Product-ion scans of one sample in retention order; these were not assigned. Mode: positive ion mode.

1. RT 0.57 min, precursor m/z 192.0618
100.0243  15
105.0033  7
110.0087  10
118.0349  5
128.0192  100
146.0298  18
151.0352  5

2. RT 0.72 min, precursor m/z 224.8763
142.9388  55
164.9208  100
166.9157  14
201.9637  9

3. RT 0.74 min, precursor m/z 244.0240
82.0140  8
100.0245  35
118.0351  11
179.9815  91
197.9921  100
202.9974  16
221.0081  10

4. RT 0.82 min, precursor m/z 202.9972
82.0140  10
100.0245  78
118.0351  32
147.9914  11
156.9970  30
157.1013  6
161.0963  10
162.0077  7
179.9813  70
185.0959  5
197.9920  100
202.9977  4

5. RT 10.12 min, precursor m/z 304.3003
91.0544  51
136.1123  30
212.2377  17
304.3030  100

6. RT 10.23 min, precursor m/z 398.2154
81.0188  100
94.0266  27
108.0421  8
122.0577  6
136.0734  12
150.0894  13
164.1045  8
165.1127  13
180.0999  9
192.0996  8
194.1152  30
210.1102  25
236.1259  12
282.1309  10
299.1427  10
309.2785  8
357.1463  18
380.3169  37

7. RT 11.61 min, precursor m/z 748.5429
85.1014  9
327.0785  60
453.2197  34
576.5076  7
579.3608  34
705.5018  100

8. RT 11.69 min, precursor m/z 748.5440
85.1014  11
327.0788  61
453.2192  32
576.5077  7
579.3601  41
705.5016  100

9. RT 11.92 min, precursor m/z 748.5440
85.1014  10
327.0785  62
453.2196  40
576.5077  5
579.3604  41
705.5015  100

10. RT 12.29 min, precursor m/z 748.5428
85.1014  10
327.0783  62
453.2194  34
579.3603  39
705.5012  100

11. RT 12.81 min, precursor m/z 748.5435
85.1015  11
327.0788  57
453.2202  29
579.3607  35
705.5020  100

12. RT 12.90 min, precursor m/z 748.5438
85.1015  11
327.0785  52
453.2194  28
579.3611  36
705.5017  100

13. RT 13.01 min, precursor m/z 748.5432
85.1015  13
327.0785  59
453.2198  34
551.4911  5
579.3604  36
705.5016  100

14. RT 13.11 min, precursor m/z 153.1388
79.9967  7
88.0043  5
89.0020  88
98.0073  24
100.0143  9
101.0111  19
112.0180  75
117.9595  26
118.9676  4
135.9701  15
140.9755  10
153.1387  100

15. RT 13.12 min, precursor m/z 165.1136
83.0606  39
107.0605  71
123.0916  5
124.0871  38
148.0870  100
165.1119  79

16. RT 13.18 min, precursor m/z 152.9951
79.9967  6
88.0044  14
88.9525  15
89.0021  100
97.0097  5
98.0074  42
100.0145  18
101.0114  10
111.0205  7
111.9685  77
112.0180  66
115.9642  4
117.9596  27
118.9677  5
129.9791  35
135.9703  15
140.9756  11
152.9951  11

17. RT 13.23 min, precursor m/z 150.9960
77.9989  26
87.0041  100
110.0201  31
113.9637  63
131.9742  32

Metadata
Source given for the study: environmental samples
Acquired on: Q Exactive
Study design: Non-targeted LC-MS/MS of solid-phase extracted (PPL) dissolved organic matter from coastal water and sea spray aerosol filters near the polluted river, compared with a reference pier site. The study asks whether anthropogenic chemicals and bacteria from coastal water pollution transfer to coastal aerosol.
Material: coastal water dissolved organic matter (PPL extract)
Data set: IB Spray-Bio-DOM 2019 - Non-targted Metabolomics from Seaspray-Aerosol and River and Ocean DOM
